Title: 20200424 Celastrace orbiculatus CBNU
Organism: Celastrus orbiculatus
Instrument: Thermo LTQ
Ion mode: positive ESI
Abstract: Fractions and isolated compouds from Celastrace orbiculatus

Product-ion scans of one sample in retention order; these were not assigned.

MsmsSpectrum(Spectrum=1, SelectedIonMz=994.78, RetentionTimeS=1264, mass=[657.61,927.81,639.54,713.72,449.28,909.70,621.57,443.27,425.46,429.49,945.70,513.51,603.64,515.46,927.10,595.37,405.27,495.41,531.47,431.30,319.25,489.01,471.47,393.44,517.24,941.80,413.46,653.79], i=[100,76,61,47,44,43,37,10,10,8,8,8,7,6,5,5,5,5,4,3,3,3,3,3,3,3,3,3])

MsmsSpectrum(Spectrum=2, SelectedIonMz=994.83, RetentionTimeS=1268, mass=[927.66,639.57,657.68,909.67,713.68,621.64,449.47,431.45,515.42,945.78,443.36,513.54,595.60,429.43,531.26,657.07,497.43,469.46,451.42,603.34,577.67,389.35,331.40,891.72,671.65,495.56,425.50,405.32], i=[100,88,74,65,43,36,33,14,9,9,9,9,7,7,6,6,6,5,5,5,4,4,4,4,4,4,4,3])

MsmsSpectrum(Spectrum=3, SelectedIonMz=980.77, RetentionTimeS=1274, mass=[657.60,639.53,913.67,449.44,895.62,699.59,621.56,931.65,425.59,443.41,587.57,389.40,603.56,531.50,559.61,411.62,671.61,533.43,431.40,433.57,429.31,451.56,515.39,495.59,497.40,583.49,441.53,717.70], i=[100,88,84,71,61,60,32,26,10,6,6,6,5,5,5,5,4,4,4,4,4,4,4,4,4,4,4,3])

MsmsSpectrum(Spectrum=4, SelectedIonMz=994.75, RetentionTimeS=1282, mass=[657.65,927.70,909.71,639.61,449.27,713.56,621.55,497.53,595.60,429.47,443.35,451.30,945.64,613.50,425.38,431.60,603.69,387.34,515.48,411.16,891.59,413.52,547.36,369.47,450.29,659.58,533.32,321.20], i=[100,91,61,58,51,39,32,12,9,9,7,7,6,5,4,4,4,4,3,3,3,3,3,3,2,2,2,2])

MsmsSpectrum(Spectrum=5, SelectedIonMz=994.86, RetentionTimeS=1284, mass=[657.51,927.72,639.55,909.74,713.66,449.42,621.46,515.45,533.48,331.36,945.74,435.45,658.99,603.68,431.21,497.40,425.37,595.66,671.60,659.71,577.83,731.71,469.90,579.50,640.60,513.64,443.34,353.46], i=[100,94,82,46,44,43,34,11,7,6,6,6,6,5,5,5,5,4,4,4,3,3,3,3,3,3,3,2])

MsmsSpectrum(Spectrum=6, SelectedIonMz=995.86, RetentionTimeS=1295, mass=[640.49,910.77,658.69,928.77,714.61,622.45,450.34,449.39,657.63,946.64,621.61,515.39,713.57,405.40,732.46,604.59,365.51,429.34,532.58,389.42,595.44,452.46,332.32,339.31,892.61,414.17,639.48,373.50], i=[100,72,65,65,50,34,34,27,25,24,17,14,11,10,10,9,9,9,9,9,8,7,7,6,6,6,6,6])

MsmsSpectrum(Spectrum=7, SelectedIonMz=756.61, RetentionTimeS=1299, mass=[671.53,689.46,447.45,461.41,463.40,653.70,707.52,407.42,429.34,349.38,265.27,635.73,443.43,469.67,379.12,303.08,529.65,345.48,317.15,449.32,721.39,703.63,289.26], i=[100,94,16,15,12,8,8,6,3,3,3,3,2,2,2,2,1,1,1,1,1,1,1])

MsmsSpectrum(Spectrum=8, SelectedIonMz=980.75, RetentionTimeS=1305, mass=[657.58,913.72,639.67,895.87,449.38,621.59,699.59,895.13,413.23,451.06,531.29,443.43,711.87,429.62,603.73,515.27,425.47,331.37,931.49,877.85,403.54,613.83,712.48,325.31,577.80,431.20,717.60,499.40], i=[100,82,46,38,34,31,20,15,10,8,8,7,7,7,6,6,6,6,4,4,4,4,4,3,3,3,3,3])

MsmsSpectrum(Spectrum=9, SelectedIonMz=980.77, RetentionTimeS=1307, mass=[913.75,657.66,895.78,639.61,699.64,449.34,621.63,515.27,931.56,513.32,443.50,603.60,387.45,451.53,533.33,405.35,667.64,413.50,305.22,587.50,962.94,481.56,595.72,331.02,425.61,531.55,469.51,429.26], i=[100,81,59,51,49,37,23,14,12,9,8,7,6,6,6,6,5,5,5,5,4,4,4,4,4,4,3,3])

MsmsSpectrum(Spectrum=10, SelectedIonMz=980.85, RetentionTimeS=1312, mass=[657.56,639.50,913.69,449.36,699.67,895.75,621.55,595.43,431.54,513.61,443.48,603.64,409.62,515.41,671.72,469.52,487.61,579.70,585.63,859.35,541.22,931.74,717.62,586.96,491.62,373.33,533.10,377.27], i=[100,73,68,67,53,42,39,12,10,10,7,6,6,6,5,5,5,4,4,4,4,3,3,3,3,3,3,3])

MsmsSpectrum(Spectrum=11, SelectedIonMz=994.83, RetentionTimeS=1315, mass=[927.70,657.63,909.77,639.56,713.69,449.29,621.64,429.33,945.70,443.52,603.40,653.71,601.52,431.29,941.69,450.74,481.32,531.31,721.78,517.45,387.38,421.40,423.42,313.57,891.95,353.36,699.70,319.21], i=[100,91,65,63,61,46,34,16,11,10,10,7,5,5,5,5,4,4,4,4,4,4,3,3,3,3,3,3])

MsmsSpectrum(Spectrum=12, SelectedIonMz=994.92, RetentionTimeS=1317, mass=[657.59,927.67,909.81,713.69,639.47,449.37,621.68,431.61,515.28,429.52,946.00,371.30,393.43,531.33,653.46,595.58,413.44,331.40,309.66,629.70,489.60,303.21,585.46,443.52,433.40,517.47,519.52,453.43], i=[100,72,68,61,51,43,43,17,10,9,8,7,7,6,5,5,5,5,5,4,4,4,4,4,4,4,4,4])

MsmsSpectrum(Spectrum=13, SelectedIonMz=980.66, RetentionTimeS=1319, mass=[639.59,657.61,895.74,913.85,621.56,449.42,699.67,931.84,587.29,431.49,331.34,699.06,711.85,429.55,595.68,577.63,937.78,497.54,451.22,685.80,877.94,533.36,896.36,361.33,515.56,425.57,511.72,513.50], i=[100,85,73,59,47,32,23,15,13,10,9,9,8,6,6,6,5,5,5,5,4,4,4,4,4,4,4,3])

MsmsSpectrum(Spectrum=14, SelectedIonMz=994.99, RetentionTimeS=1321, mass=[657.59,927.77,909.82,639.62,449.40,713.64,621.48,443.44,579.36,515.57,531.26,595.61,672.04,689.71,513.55,927.13,403.40,603.54,658.44,601.55,929.02,485.53,471.30,945.73,635.18,533.35,469.52,359.61], i=[100,69,62,54,48,28,19,11,11,10,8,6,6,5,5,5,5,4,4,4,4,4,4,4,4,3,3,3])

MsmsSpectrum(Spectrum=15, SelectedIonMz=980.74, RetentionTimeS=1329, mass=[913.71,657.48,639.64,621.59,699.53,895.82,449.41,931.80,531.21,587.57,515.38,425.16,429.38,511.76,407.10,945.78,877.80,405.62,389.40,443.31,369.16,717.83,413.31,729.82,331.53,599.54,613.73,349.35], i=[100,92,90,66,55,54,38,14,11,9,8,8,7,7,7,7,6,6,6,6,5,5,4,4,4,3,3,3])

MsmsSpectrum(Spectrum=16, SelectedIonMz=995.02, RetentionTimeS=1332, mass=[657.55,927.72,639.57,713.67,909.83,449.42,621.58,515.46,731.69,945.55,413.55,513.53,585.60,487.54,411.30,429.63,929.07,531.43,425.40,493.29,595.69,389.25,313.32,577.70,407.33,305.18,587.47,451.20], i=[100,82,56,54,49,48,37,16,9,8,8,7,6,6,5,5,4,4,4,4,4,3,3,3,3,3,3,3])

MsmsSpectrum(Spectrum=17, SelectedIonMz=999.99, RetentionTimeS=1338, mass=[981.87,982.96,955.86,949.80,956.71,729.44,754.07,967.76,712.70,950.76,735.53,938.05,711.67,779.55,931.86,968.66], i=[100,52,17,11,10,7,5,4,3,3,3,3,2,2,2,1])

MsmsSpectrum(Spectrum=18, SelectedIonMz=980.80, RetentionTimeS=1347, mass=[657.71,639.53,913.73,895.69,699.68,449.50,313.31,621.52,429.31,431.44,913.11,425.63,443.38,391.53,587.33,395.33,533.57,513.48,497.39,931.63,473.13,451.46,355.08,461.59,399.38,389.28,892.24,603.44], i=[100,84,80,58,51,34,20,17,14,12,10,10,10,9,7,7,7,6,6,6,5,5,5,5,4,4,4,4])

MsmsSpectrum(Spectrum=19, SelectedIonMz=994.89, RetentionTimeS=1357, mass=[657.65,449.35,639.60,713.60,927.68,909.67,621.54,431.50,603.70,331.46,531.43,577.81,979.10,513.53,865.80,481.37,533.31,945.68,595.50,367.63,515.11,753.79,659.12,429.67,503.42,441.48,303.38,321.31], i=[100,82,80,75,66,58,32,16,14,13,12,11,10,9,8,8,8,7,7,7,7,5,5,5,5,5,5,4])

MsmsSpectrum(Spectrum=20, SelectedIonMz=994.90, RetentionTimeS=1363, mass=[927.60,639.57,657.56,909.82,449.27,713.57,621.55,425.29,603.43,671.58,515.64,891.84,945.83,469.32,497.59,689.56,601.59,393.54,928.73,289.36,517.38,451.60,443.22,301.52,431.50,640.60,375.23,577.81], i=[100,80,77,46,30,27,17,15,13,11,10,8,7,7,7,6,6,6,6,4,4,4,4,4,4,4,4,3])

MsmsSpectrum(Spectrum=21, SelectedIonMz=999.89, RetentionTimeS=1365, mass=[981.84,982.96,955.97,729.79,956.97,753.77,967.98,950.87,712.65,933.08,683.54,716.65,630.43], i=[100,41,15,6,5,3,3,2,2,1,1,1,1])

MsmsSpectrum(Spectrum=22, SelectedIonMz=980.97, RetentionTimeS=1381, mass=[639.66,895.77,913.79,657.42,621.61,699.59,449.33,931.81,531.46,685.76,938.02,443.41,365.25,533.57,643.67,869.68,689.60,658.06,962.73,679.57,530.60,603.43,653.56,711.67,501.32,321.32,457.46,347.09], i=[100,60,60,57,48,48,44,13,11,10,10,9,9,8,7,7,6,6,6,6,5,5,5,4,4,4,3,3])

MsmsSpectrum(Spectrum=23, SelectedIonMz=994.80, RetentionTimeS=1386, mass=[927.66,657.61,639.49,909.79,621.67,449.40,713.61,945.73,515.48,601.54,451.29,699.40,731.83,533.72,597.75,335.18,653.34,469.48,865.74,431.60,321.22,443.43,976.64,353.47,640.13,497.40,763.96,659.64], i=[100,73,65,55,41,34,24,16,12,9,9,8,8,8,5,4,4,4,4,4,4,4,4,4,3,3,3,3])

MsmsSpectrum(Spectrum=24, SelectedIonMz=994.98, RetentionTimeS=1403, mass=[927.71,657.55,639.49,449.44,909.83,621.70,713.64,945.84,531.50,443.39,603.70,671.45,451.41,513.53,873.78,515.50,667.93,623.70,317.39,429.28,481.44,595.50,287.28,731.79,613.45,413.36,403.38,301.22], i=[100,95,62,61,46,39,35,15,14,12,7,7,6,6,6,5,5,4,4,4,4,4,4,3,3,3,3,3])

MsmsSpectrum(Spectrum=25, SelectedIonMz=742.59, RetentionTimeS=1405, mass=[657.51,675.57,449.30,639.59,461.37,531.36,621.82,693.44,621.15,435.80,443.46,689.69,319.34,429.46,389.36,447.38,428.33,676.43,291.05,724.88,321.29,643.43,425.06,301.27,251.06,528.53,425.69], i=[100,59,30,25,11,4,3,3,3,2,2,2,2,2,2,2,2,2,2,1,1,1,1,1,1,1,1])

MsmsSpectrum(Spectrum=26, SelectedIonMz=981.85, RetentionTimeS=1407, mass=[914.71,658.64,640.52,896.69,622.60,700.54,450.33,657.62,639.49,516.57,621.77,502.79,331.37,449.19,530.72,441.18,933.02,531.56,470.62,359.21,515.42,311.33,388.51,588.30,514.28,614.62,711.50,390.51], i=[100,80,63,55,40,34,33,28,21,14,13,12,12,11,10,9,9,9,9,9,8,8,8,7,7,7,6,6])

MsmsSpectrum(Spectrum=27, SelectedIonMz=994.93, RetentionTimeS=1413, mass=[657.51,927.76,639.60,909.80,713.64,621.52,449.27,431.30,945.75,603.53,731.50,595.57,413.41,515.40,891.83,443.58,425.45,497.36,469.37,331.24,671.61,429.31,463.43,411.45,585.48,389.41,451.50,349.29], i=[100,93,79,57,50,44,37,12,11,8,6,6,6,6,6,5,5,5,5,5,4,4,4,3,3,3,3,3])

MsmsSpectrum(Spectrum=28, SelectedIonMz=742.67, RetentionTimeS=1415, mass=[657.62,675.58,449.43,639.59,461.36,621.49,349.27,407.33,531.36,595.58,447.29,443.37,533.36,515.37,693.03,429.40,676.76,658.46,413.46,693.68,724.81,640.62], i=[100,50,30,25,15,4,4,3,3,2,2,2,2,2,1,1,1,1,1,1,1,1])

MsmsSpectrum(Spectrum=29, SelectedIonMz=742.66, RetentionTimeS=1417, mass=[657.46,675.55,449.31,639.48,461.38,693.65,621.66,447.46,531.39,429.40,658.68,349.24,443.41,613.62,389.37,515.42,676.53,407.32,595.70,513.49,577.61,479.35,413.39], i=[100,55,31,21,16,4,4,3,3,3,2,2,2,2,2,2,2,2,1,1,1,1,1])

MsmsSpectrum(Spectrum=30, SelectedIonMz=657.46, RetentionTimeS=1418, mass=[639.58,621.58,595.60,449.53,613.56,577.55,265.20,387.36,543.70,425.65,537.40,531.59,289.32,497.40,565.64,429.61,513.37,269.32,361.46,515.66,443.42,489.68,549.54,401.60,469.39,603.73,307.33,479.42], i=[100,28,16,16,12,9,8,7,6,6,6,6,6,6,5,5,5,5,5,5,4,4,4,4,4,4,3,3])
